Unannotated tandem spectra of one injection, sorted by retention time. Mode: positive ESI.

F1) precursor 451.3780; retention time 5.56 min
151.0786 → 0.08
165.0890 → 0.06
177.1005 → 0.06
265.1770 → 0.08
279.1876 → 0.08
321.2557 → 0.06
373.3108 → 0.09
391.3201 → 0.18
409.3279 → 0.19
451.3740 → 1.00

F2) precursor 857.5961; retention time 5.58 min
74.0961 → 0.23
184.0735 → 1.00
693.4091 → 0.23
711.5562 → 0.24
730.5632 → 0.42
731.5637 → 0.42
776.5256 → 0.25
799.5515 → 0.33
799.5844 → 0.25
839.6630 → 0.51

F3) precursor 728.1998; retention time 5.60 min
184.0732 → 1.00
185.0794 → 0.13
219.1716 → 0.09

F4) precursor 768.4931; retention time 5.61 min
124.9992 → 0.07
184.0746 → 0.48
709.3951 → 0.16
709.4317 → 1.00

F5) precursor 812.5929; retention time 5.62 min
184.0725 → 0.22
752.5232 → 0.03
752.5503 → 0.03
754.5000 → 0.04
754.5401 → 1.00
780.5685 → 0.03
794.5751 → 0.03
794.6175 → 0.38
794.6702 → 0.03

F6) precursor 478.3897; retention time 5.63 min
88.1121 → 1.00
478.3867 → 0.71

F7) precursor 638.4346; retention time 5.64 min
88.1137 → 0.11
335.1727 → 0.08
453.1258 → 0.06
509.1923 → 0.25
565.2469 → 0.13
565.2679 → 0.09
621.3160 → 1.00
638.4352 → 0.78

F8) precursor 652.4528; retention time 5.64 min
102.1378 → 1.00

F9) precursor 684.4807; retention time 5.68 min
119.0860 → 0.17
533.3990 → 0.10
643.2810 → 0.05
643.3132 → 0.05
667.4150 → 0.08
667.4639 → 0.73
667.4882 → 0.15
684.4812 → 1.00

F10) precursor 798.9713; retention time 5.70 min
149.0253 → 0.45
184.0625 → 0.50
184.0743 → 1.00

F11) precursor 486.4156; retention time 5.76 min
71.0874 → 0.17
85.1001 → 0.09
99.0805 → 0.11
101.0244 → 0.11
199.1014 → 0.26
253.2900 → 0.43
353.3091 → 0.39
469.3811 → 1.00
469.4085 → 0.09
486.4195 → 1.00

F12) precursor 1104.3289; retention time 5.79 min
184.0703 → 0.07
184.0812 → 0.03
619.4597 → 0.04
703.5769 → 1.00
725.5626 → 0.69
726.5377 → 0.04
726.5627 → 0.14
780.5539 → 0.10
802.5366 → 0.13
1104.3302 → 0.74

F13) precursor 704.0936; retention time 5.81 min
86.0975 → 0.02
124.9997 → 0.04
184.0732 → 1.00
685.5627 → 0.04

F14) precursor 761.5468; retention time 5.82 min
184.0737 → 0.18
703.5748 → 1.00
761.5433 → 0.04

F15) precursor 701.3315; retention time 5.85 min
184.0720 → 1.00

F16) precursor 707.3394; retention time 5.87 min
125.0000 → 0.04
184.0730 → 1.00
185.0760 → 0.21
186.0768 → 0.12
187.0812 → 0.03
703.5942 → 0.02

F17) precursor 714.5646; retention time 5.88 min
184.0720 → 0.16
542.4943 → 0.05
573.4852 → 1.00
599.4969 → 0.05
666.4858 → 0.10
703.5532 → 0.09
703.5800 → 0.21

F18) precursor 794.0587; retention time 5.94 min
184.0733 → 0.85
370.3532 → 0.15
502.3317 → 0.05
706.5414 → 0.26
735.4272 → 0.06
746.4595 → 0.10
782.5775 → 1.00
783.5573 → 0.40
783.5878 → 0.63
794.0569 → 0.10

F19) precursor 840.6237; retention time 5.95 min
184.0730 → 0.10
782.5687 → 1.00
840.6194 → 0.29

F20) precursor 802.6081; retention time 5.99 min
184.0737 → 0.18
219.1735 → 0.29
220.1786 → 0.11
597.4839 → 0.04
619.4690 → 0.68
743.4650 → 0.67
744.5548 → 1.00
785.5383 → 0.04

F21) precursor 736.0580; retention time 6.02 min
125.0002 → 0.07
184.0732 → 0.62
185.0745 → 0.23
186.0709 → 0.07
186.0830 → 0.08
552.5234 → 0.14
676.5214 → 0.13
676.5780 → 0.09
734.5256 → 0.07
736.0566 → 1.00

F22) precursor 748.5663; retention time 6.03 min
184.0730 → 0.07
528.5141 → 0.05
546.5214 → 0.05
607.4822 → 0.03
607.5085 → 0.10
746.2007 → 0.06
748.5613 → 1.00

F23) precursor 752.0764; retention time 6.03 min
146.9780 → 0.04
528.5449 → 0.05
546.5300 → 0.04
568.4839 → 0.24
568.5137 → 0.63
569.5149 → 0.08
692.5018 → 1.00
692.5374 → 0.03
693.4899 → 0.03
693.5190 → 0.08

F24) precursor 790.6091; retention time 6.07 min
184.0741 → 0.11
369.3513 → 0.04
404.3889 → 0.03
649.5190 → 0.05
732.5551 → 1.00

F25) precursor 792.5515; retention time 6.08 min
184.0728 → 0.08
603.5427 → 0.13
609.4690 → 0.02
609.4915 → 0.03
623.4849 → 0.03
651.5394 → 0.04
733.4808 → 0.03
733.5541 → 0.09
734.5729 → 0.32
792.5583 → 1.00

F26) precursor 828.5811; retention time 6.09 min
623.5063 → 0.09
645.4849 → 0.90
769.4783 → 1.00
770.5763 → 0.03

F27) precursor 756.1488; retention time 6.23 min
124.9981 → 0.04
184.0743 → 1.00

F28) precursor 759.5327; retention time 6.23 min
86.0976 → 0.04
125.0001 → 0.09
184.0732 → 1.00
184.9628 → 0.02
185.0756 → 0.42
496.3405 → 0.03
497.3434 → 0.04
576.5064 → 0.02
757.1532 → 0.16

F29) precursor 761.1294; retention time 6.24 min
124.9998 → 0.04
184.0733 → 1.00
185.0766 → 0.30
186.0775 → 0.14
758.1471 → 0.03

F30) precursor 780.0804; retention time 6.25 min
146.9815 → 0.08
184.0719 → 0.34
575.5100 → 0.12
597.4843 → 0.61
721.4560 → 0.29
721.4853 → 0.76
758.5676 → 0.76
759.5803 → 1.00
759.6146 → 0.08
760.5749 → 0.37

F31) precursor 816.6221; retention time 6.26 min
184.0725 → 0.12
758.5701 → 1.00
816.6196 → 0.23

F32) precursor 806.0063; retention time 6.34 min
184.0742 → 1.00
622.4929 → 0.31
623.5165 → 0.18
746.4906 → 0.32
747.4893 → 0.58
784.5787 → 0.81
785.5759 → 0.28
785.6141 → 0.28
786.5856 → 0.15
803.9815 → 0.17

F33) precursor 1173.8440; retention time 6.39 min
759.5806 → 0.54
780.5554 → 0.44
781.5553 → 0.33
781.5823 → 0.36
784.5778 → 1.00
785.5557 → 0.31
806.5596 → 0.32
807.5499 → 0.45
830.5739 → 0.39
1173.8510 → 0.86

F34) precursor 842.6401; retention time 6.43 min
184.0730 → 0.10
784.5861 → 1.00
842.6305 → 0.26

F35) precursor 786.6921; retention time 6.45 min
125.0000 → 0.04
184.0735 → 1.00
185.0767 → 0.45
186.0779 → 0.20
784.0784 → 0.09

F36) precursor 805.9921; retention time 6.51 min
184.0737 → 0.74
185.0768 → 0.12
601.5123 → 0.07
623.4760 → 0.15
623.5066 → 0.42
746.5068 → 0.10
747.4878 → 0.30
784.5757 → 1.00
785.5885 → 0.31
785.6177 → 0.10

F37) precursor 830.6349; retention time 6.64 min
125.0014 → 0.06
184.0726 → 0.30
219.1698 → 0.08
647.4818 → 0.09
647.5088 → 0.11
760.5941 → 0.09
771.5108 → 0.06
772.5763 → 1.00
772.6013 → 0.15
772.6364 → 0.12

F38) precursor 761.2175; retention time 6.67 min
86.0978 → 0.03
125.0001 → 0.07
184.0729 → 1.00
185.0757 → 0.10
758.1563 → 0.02
759.1558 → 0.03

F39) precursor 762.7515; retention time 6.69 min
86.0978 → 0.02
125.0001 → 0.05
184.0733 → 1.00
185.0764 → 0.50
186.0780 → 0.24
760.1572 → 0.10

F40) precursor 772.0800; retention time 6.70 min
124.9987 → 0.03
184.0732 → 1.00
185.0762 → 0.12
599.4987 → 0.04
600.5159 → 0.03
723.4941 → 0.09
724.5030 → 0.06
760.5870 → 0.54
761.5959 → 0.52
772.0757 → 0.12

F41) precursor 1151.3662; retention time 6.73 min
184.0721 → 0.08
723.4954 → 0.03
723.5175 → 0.11
759.6505 → 0.03
760.5889 → 0.88
761.5988 → 0.04
780.0655 → 0.03
782.5632 → 1.00
782.6019 → 0.19
1151.3652 → 0.65

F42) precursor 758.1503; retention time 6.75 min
124.9996 → 0.03
184.0731 → 1.00
185.0760 → 0.03

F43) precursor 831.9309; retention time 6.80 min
184.0748 → 0.41
185.0733 → 0.12
648.5706 → 0.42
649.5165 → 0.42
772.5577 → 0.79
773.5090 → 1.00
786.6028 → 0.15
810.5793 → 0.10
811.5811 → 0.11
811.6130 → 0.17

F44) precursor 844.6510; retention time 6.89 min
184.0719 → 0.12
786.6008 → 1.00
844.6469 → 0.29

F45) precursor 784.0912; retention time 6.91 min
124.9987 → 0.04
184.0729 → 1.00
185.0744 → 0.06
600.4870 → 0.02
782.0945 → 0.02

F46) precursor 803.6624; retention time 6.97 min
184.0726 → 0.19
185.0766 → 0.02
743.5950 → 0.01
744.5671 → 0.01
744.6025 → 0.02
745.5991 → 0.28
786.5250 → 0.01
796.5846 → 0.01
801.0109 → 0.01
803.6591 → 1.00

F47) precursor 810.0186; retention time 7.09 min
124.9997 → 0.04
184.0724 → 1.00
185.0746 → 0.03
626.5183 → 0.10
626.5438 → 0.05
750.5052 → 0.06
750.5370 → 0.06

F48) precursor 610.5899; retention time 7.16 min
59.0628 → 0.14
311.2584 → 0.04
312.2578 → 0.02
337.2752 → 0.03
338.2767 → 0.06
339.2806 → 0.03
369.3513 → 0.04
575.4928 → 0.29
593.5054 → 0.04
610.5945 → 1.00

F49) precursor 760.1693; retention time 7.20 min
124.9998 → 0.04
184.0734 → 1.00
185.0762 → 0.02
741.6362 → 0.03

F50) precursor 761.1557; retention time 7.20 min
124.9998 → 0.04
184.0735 → 1.00
185.0759 → 0.15
742.6430 → 0.03
758.2023 → 0.03

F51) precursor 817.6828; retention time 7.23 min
184.0728 → 0.19
186.0805 → 0.01
465.3512 → 0.03
758.5972 → 0.01
759.5743 → 0.02
759.6310 → 0.14
759.6804 → 0.01
761.5980 → 0.01
799.6655 → 0.02
817.6743 → 1.00

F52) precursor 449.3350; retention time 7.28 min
59.0640 → 1.00
293.0045 → 0.05

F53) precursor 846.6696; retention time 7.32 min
184.0733 → 0.17
788.6181 → 1.00

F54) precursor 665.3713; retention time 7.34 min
215.1431 → 0.17
297.1274 → 0.06
511.1993 → 0.09
549.2565 → 0.06
567.2676 → 0.82
605.3182 → 0.38
623.3269 → 1.00
648.5457 → 0.06
648.5745 → 0.13
665.3680 → 0.58

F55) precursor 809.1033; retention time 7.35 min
184.0729 → 0.48
624.5498 → 0.09
625.5704 → 0.75
748.5549 → 0.16
749.4911 → 0.11
749.5690 → 1.00
750.5549 → 0.05
750.5897 → 0.05
806.0277 → 0.10
809.0991 → 0.15

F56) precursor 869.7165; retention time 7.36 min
184.0737 → 0.11
811.6647 → 1.00
869.7208 → 0.19

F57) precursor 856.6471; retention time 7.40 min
184.0731 → 0.11
761.5087 → 0.01
796.6370 → 0.01
797.5172 → 0.01
797.6418 → 0.01
798.6378 → 0.37
853.9277 → 0.01
856.6413 → 1.00

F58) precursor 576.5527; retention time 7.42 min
133.0829 → 0.15
133.0951 → 0.09
195.1229 → 1.00
205.0798 → 0.15

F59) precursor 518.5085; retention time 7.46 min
89.0667 → 0.03
127.0958 → 0.01
133.0907 → 0.01
151.0973 → 0.43
159.0651 → 0.04
319.2805 → 0.06
381.3018 → 0.02
518.5045 → 1.00

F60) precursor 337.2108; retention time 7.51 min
59.0629 → 1.00
279.0920 → 0.08
337.2108 → 0.58

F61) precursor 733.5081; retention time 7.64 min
71.0618 → 0.09
184.0712 → 0.03
733.5079 → 1.00

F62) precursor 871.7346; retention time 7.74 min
184.0733 → 0.12
813.6844 → 1.00
871.7389 → 0.17

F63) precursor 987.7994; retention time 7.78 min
184.0724 → 0.11
813.6862 → 0.78
987.8017 → 1.00

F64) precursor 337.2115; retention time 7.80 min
59.0632 → 1.00
216.9378 → 0.05
279.0983 → 0.05
337.2134 → 0.66

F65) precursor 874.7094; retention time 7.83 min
184.0734 → 0.84
815.5862 → 0.08
816.6533 → 1.00

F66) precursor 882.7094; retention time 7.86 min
184.0748 → 0.10
464.3506 → 0.03
824.6534 → 1.00

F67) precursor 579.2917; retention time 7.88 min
301.1405 → 1.00
579.2890 → 0.05

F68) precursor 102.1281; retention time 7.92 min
58.0706 → 0.04
60.0471 → 0.78
60.0843 → 0.28
84.0860 → 0.02
102.1293 → 1.00

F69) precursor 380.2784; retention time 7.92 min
60.0878 → 0.03
102.1271 → 1.00
102.8523 → 0.03
149.0237 → 0.12
380.2773 → 0.23

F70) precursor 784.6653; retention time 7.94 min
184.0723 → 0.30
219.1732 → 0.08
236.2380 → 0.07
264.2679 → 0.20
586.5978 → 0.15
601.5241 → 0.06
604.6007 → 0.45
622.6284 → 0.05
725.5095 → 0.05
766.6509 → 1.00

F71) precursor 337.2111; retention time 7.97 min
59.0631 → 1.00
59.0856 → 0.03
279.0911 → 0.13
337.2140 → 0.66

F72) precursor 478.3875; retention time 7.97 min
88.1128 → 1.00
478.3898 → 0.83

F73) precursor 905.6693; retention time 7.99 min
184.0753 → 0.03
640.5903 → 0.08
640.6129 → 0.05
764.5888 → 0.24
823.6663 → 1.00
824.6605 → 0.04
845.6299 → 0.02
870.7558 → 0.04

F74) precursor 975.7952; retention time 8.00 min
184.0726 → 0.11
617.5222 → 0.02
801.6839 → 0.78
975.7941 → 1.00

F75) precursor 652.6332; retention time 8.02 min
263.2341 → 0.08
355.2844 → 0.51
379.2815 → 0.49
407.3344 → 0.07
435.3383 → 0.11
519.4386 → 0.17
547.4857 → 0.14
575.5003 → 0.22
617.5435 → 0.12
652.6353 → 1.00

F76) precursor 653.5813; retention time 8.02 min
59.0626 → 0.11
355.2852 → 0.05
356.2890 → 0.03
379.2935 → 0.02
380.2786 → 0.04
408.3204 → 0.06
436.3533 → 0.06
548.4691 → 0.04
576.4990 → 0.02
653.5748 → 1.00

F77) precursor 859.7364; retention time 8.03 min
184.0713 → 0.20
801.6853 → 1.00

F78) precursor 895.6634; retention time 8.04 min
301.1378 → 0.21
617.5139 → 1.00
652.6058 → 0.02
837.6854 → 0.04
895.6724 → 0.42

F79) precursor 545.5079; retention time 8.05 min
175.1499 → 0.04
545.5085 → 1.00

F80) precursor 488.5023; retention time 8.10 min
89.0596 → 0.09
107.0746 → 0.23
289.2645 → 0.04
428.3281 → 0.17
471.4692 → 0.23
488.4980 → 1.00

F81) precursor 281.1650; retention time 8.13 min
121.0338 → 0.04
122.0303 → 0.03
123.0326 → 0.06
149.0231 → 0.50
150.0265 → 0.78
151.0273 → 1.00
205.0860 → 0.11
206.0850 → 0.11
207.0940 → 0.16
281.1624 → 0.19

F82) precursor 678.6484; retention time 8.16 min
59.0632 → 0.06
59.0732 → 0.06
379.2922 → 0.06
381.3104 → 0.17
383.3141 → 0.22
545.4490 → 0.09
580.5341 → 0.23
661.4377 → 0.33
661.5125 → 0.17
678.6517 → 1.00

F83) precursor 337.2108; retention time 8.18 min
59.0633 → 1.00
276.9883 → 0.03
279.0880 → 0.11
337.2129 → 0.53

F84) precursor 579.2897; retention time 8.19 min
301.1404 → 1.00
579.2929 → 0.14

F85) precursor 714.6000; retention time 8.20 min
369.3464 → 0.90
369.3694 → 0.24
679.5883 → 0.05
714.6039 → 1.00

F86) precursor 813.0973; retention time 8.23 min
184.0719 → 1.00
264.2691 → 0.15
632.6185 → 0.71

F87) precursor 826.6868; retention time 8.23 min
184.0735 → 0.31
654.6206 → 0.06
766.6143 → 0.03
767.5931 → 0.03
767.6307 → 0.03
778.6031 → 0.16
797.7007 → 0.02
815.6371 → 0.03
815.7025 → 1.00
816.6983 → 0.08

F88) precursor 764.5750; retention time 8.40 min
59.0718 → 0.01
101.1052 → 0.01
102.1286 → 0.12
184.0688 → 0.01
306.2814 → 0.03
369.3626 → 0.01
463.3427 → 0.01
579.5416 → 0.13
663.4567 → 0.03
764.5716 → 1.00

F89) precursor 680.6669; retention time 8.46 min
59.0629 → 0.05
381.2974 → 0.04
383.3164 → 0.05
439.2030 → 0.04
495.2652 → 0.18
551.3260 → 0.21
575.5037 → 0.02
607.3908 → 0.32
663.4536 → 1.00
680.6627 → 0.57

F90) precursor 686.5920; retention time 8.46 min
149.0229 → 0.49
167.0354 → 0.10
205.0827 → 0.09
261.1518 → 0.10
279.1584 → 0.40
385.3299 → 0.64
391.2861 → 1.00
651.5810 → 0.31
651.6130 → 0.27
669.6041 → 0.52

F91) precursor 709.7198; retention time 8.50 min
59.0620 → 0.03
88.1120 → 0.15
552.3243 → 0.07
604.5935 → 0.11
604.6181 → 0.04
608.3939 → 0.06
608.4148 → 0.04
622.6180 → 0.05
664.4570 → 0.15
709.7158 → 1.00

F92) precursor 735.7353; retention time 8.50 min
59.0638 → 0.02
88.1131 → 0.09
184.0653 → 0.02
184.0773 → 0.04
264.2663 → 0.01
630.6160 → 0.24
648.6204 → 0.08
699.6941 → 0.01
735.7299 → 1.00

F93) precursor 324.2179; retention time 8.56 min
149.0220 → 0.32
205.0784 → 0.16
279.1617 → 0.53
307.1839 → 0.13
307.2358 → 0.07
324.2134 → 1.00

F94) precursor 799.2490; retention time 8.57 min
59.0664 → 0.06
184.0645 → 0.03
391.2894 → 0.10
799.2454 → 1.00

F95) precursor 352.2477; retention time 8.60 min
74.0981 → 1.00
352.2499 → 0.38

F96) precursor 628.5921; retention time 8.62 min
327.2894 → 0.11
341.2972 → 0.10
411.3522 → 0.08
439.3705 → 0.10
499.2439 → 0.15
593.5385 → 1.00
593.5880 → 0.22
610.6360 → 0.18
611.3662 → 0.09
628.5954 → 0.83

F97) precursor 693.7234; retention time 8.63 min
301.1409 → 0.61
302.1493 → 0.39
303.1487 → 0.29
413.2694 → 0.72
414.2707 → 1.00
415.2682 → 0.63
415.2914 → 0.19
658.5884 → 0.34
658.6003 → 0.40
693.7282 → 0.21

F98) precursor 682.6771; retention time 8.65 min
496.2626 → 0.10
497.2749 → 0.12
553.3359 → 0.13
608.3911 → 0.07
609.3834 → 0.14
609.4158 → 0.11
647.5544 → 0.08
658.6291 → 0.10
665.4619 → 1.00
682.6801 → 0.28

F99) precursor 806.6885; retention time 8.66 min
184.0733 → 0.36
507.4164 → 0.11
533.4073 → 0.10
533.4385 → 0.08
561.4470 → 0.10
623.5282 → 0.11
747.5197 → 0.07
789.6243 → 0.05
789.6533 → 0.12
806.6978 → 1.00

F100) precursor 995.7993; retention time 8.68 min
59.0630 → 0.02
339.3047 → 0.02
702.5643 → 0.01
908.7198 → 0.03
935.6899 → 0.05
995.8035 → 1.00

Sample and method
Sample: run type: pooled QC
Project: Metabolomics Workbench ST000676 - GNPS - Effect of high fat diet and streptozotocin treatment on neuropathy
